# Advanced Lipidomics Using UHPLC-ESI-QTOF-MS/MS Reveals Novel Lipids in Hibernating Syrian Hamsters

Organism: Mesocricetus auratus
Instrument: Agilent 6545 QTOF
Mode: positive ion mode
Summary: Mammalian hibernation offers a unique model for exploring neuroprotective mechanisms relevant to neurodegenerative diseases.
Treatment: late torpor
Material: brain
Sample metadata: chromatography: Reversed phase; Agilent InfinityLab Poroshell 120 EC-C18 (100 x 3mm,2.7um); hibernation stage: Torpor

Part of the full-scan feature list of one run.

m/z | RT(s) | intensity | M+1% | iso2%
739.627 | 486 | 7.2e2 | - | -
798.645 | 487 | 1.0e3 | 58 | -
338.255 | 488 | 7.1e2 | - | -
169.133 | 488 | 6.5e2 | - | -
845.493 | 489 | 8.3e2 | - | -
948.581 | 489 | 7.7e2 | - | -
272.258 | 489 | 7.3e2 | - | -
240.154 | 489 | 5.9e2 | - | -
782.650 | 490 | 2.6e3 | 53 | -
824.659 | 490 | 1.4e3 | 74 | -
806.648 | 490 | 1.3e3 | 56 | -
846.641 | 490 | 9.3e2 | 59 | -
131.162 | 490 | 8.1e2 | - | -
171.153 | 490 | 7.0e2 | - | -
862.608 | 490 | 6.7e2 | - | -
694.619 | 491 | 8.3e2 | - | -
400.345 | 491 | 7.2e2 | - | -
764.639 | 491 | 6.4e2 | - | -
778.608 | 492 | 4.3e3 | 58 | -
823.512 | 492 | 2.5e3 | 68 | 27
164.925 | 492 | 7.3e2 | - | -
130.086 | 492 | 7.1e2 | - | -
1080.451 | 492 | 6.8e2 | - | -
202.180 | 492 | 6.2e2 | - | -
773.580 | 493 | 1.9e3 | - | -
908.492 | 493 | 8.4e2 | 48 | -
405.368 | 493 | 7.5e2 | - | -
890.636 | 493 | 6.5e2 | - | -
686.555 | 493 | 6.2e2 | - | -
132.102 | 493 | 5.6e2 | - | -
806.567 | 494 | 3.9e3 | 49 | -
892.504 | 494 | 3.0e3 | 59 | 23
998.449 | 494 | 2.3e3 | 57 | 23
461.286 | 494 | 1.4e3 | - | -
918.498 | 494 | 1.2e3 | 50 | -
581.548 | 494 | 6.3e2 | - | -
790.573 | 495 | 5.2e3 | 50 | -
852.490 | 495 | 2.0e3 | 57 | -
848.627 | 495 | 1.2e3 | 50 | -
1532.066 | 495 | 1.0e3 | 89 | -
